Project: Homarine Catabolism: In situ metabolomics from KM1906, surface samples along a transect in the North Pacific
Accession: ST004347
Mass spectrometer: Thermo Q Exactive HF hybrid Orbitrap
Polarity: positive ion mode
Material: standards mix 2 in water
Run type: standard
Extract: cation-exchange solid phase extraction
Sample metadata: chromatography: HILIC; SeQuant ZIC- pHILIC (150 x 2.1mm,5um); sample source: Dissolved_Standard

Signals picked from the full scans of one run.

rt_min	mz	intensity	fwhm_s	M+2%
8.76	163.023	5.9e4	18	-
8.76	60.082	4.6e4	9	-
8.76	336.326	4.5e4	16	-
8.76	250.128	3.7e4	10	-
8.78	301.050	1.4e5	15	-
8.78	84.081	1.0e5	17	-
8.78	164.015	7.5e4	19	-
8.78	184.170	4.2e4	11	-
8.78	160.204	4.0e4	7	-
8.78	265.104	3.5e4	8	-
8.79	383.109	1.1e5	18	-
8.79	100.040	5.0e4	12	-
8.79	101.108	4.5e4	40	-
8.79	462.062	4.5e4	9	-
8.79	360.987	4.3e4	10	-
8.79	260.037	3.9e4	13	-
8.79	177.993	3.6e4	17	-
8.81	323.032	1.1e5	13	-
8.81	373.107	1.1e5	15	-
8.81	74.024	7.4e4	12	-
8.81	73.077	4.5e4	9	-
8.81	141.037	4.2e4	9	-
8.82	260.053	1.0e5	28	-
8.82	203.046	8.3e4	15	-
8.82	440.080	7.9e4	11	-
8.82	512.138	6.6e4	13	-
8.82	157.064	5.6e4	18	-
8.82	98.985	3.2e4	27	-
8.82	320.170	2.5e4	17	-
8.84	185.095	9.2e4	20	-
8.84	181.064	7.0e4	15	-
8.84	243.101	7.0e4	15	-
8.84	226.074	4.2e4	10	-
8.84	230.140	4.2e4	15	-
8.84	175.119	3.4e4	28	-
8.84	501.023	3.3e4	8	-
8.85	287.127	4.1e4	15	-
8.85	257.153	3.6e4	30	-
8.85	561.101	2.9e4	13	-
8.87	361.993	6.9e4	14	-
8.87	126.055	6.2e4	5	-
8.87	273.127	2.3e4	8	-
8.87	457.060	2.2e4	10	-
8.87	91.051	2.2e4	8	-
8.88	144.102	9.7e4	15	-
8.88	325.161	5.6e4	20	-
8.88	551.099	5.5e4	12	-
8.88	351.125	4.1e4	16	-
8.88	141.066	4.1e4	16	-
8.88	166.050	3.6e4	16	-
8.88	290.269	3.5e4	9	-
8.88	496.020	2.2e4	9	-
8.88	213.160	2.0e4	11	-
8.88	420.332	2.0e4	14	-
8.90	106.087	1.4e5	59	-
8.90	479.042	1.0e5	11	-
8.90	118.123	3.9e4	12	-
8.90	141.037	3.5e4	7	-
8.90	391.961	2.9e4	32	-
8.90	314.147	2.5e4	28	-
8.90	340.268	2.3e4	16	-
8.90	69.045	2.1e4	5	-
8.92	216.067	2.0e4	15	-
8.93	134.063	6.2e4	19	-
8.93	128.144	4.2e4	32	-
8.93	126.066	2.7e4	31	-
8.93	195.122	2.2e4	33	-
8.93	657.033	2.2e4	7	-
8.93	193.134	2.0e4	10	-
8.95	518.002	6.1e4	13	-
8.98	378.972	6.9e4	15	-
8.99	282.062	2.2e4	13	-
9.01	224.056	2.7e4	18	-
9.01	171.065	2.4e4	15	-
9.01	277.017	2.1e4	17	-
9.02	422.070	7.4e4	20	-
9.02	178.998	4.7e4	17	-
9.02	201.984	2.4e4	17	-
9.02	145.097	2.1e4	10	-
9.02	106.053	2.0e4	20	-
9.04	308.134	1.4e5	16	-
9.04	412.069	5.1e4	22	-
9.04	216.954	4.7e4	19	-
9.04	149.060	3.5e4	29	-
9.04	103.087	3.4e4	41	-
9.04	394.171	2.3e4	15	-
9.04	423.129	2.2e4	6	-
9.04	469.114	2.1e4	25	-
9.05	313.089	1.3e5	17	-
9.05	146.081	1.1e5	19	-
9.05	189.076	7.2e4	16	-
9.05	338.181	2.6e4	16	-
9.07	484.073	7.5e4	11	-
9.07	242.007	5.9e4	21	-
9.07	445.111	4.2e4	10	-
9.07	352.160	2.0e4	11	-
9.08	222.962	6.0e4	19	-
9.08	85.051	4.5e4	14	-
9.08	105.055	3.8e4	15	-
9.08	136.062	3.7e4	37	-
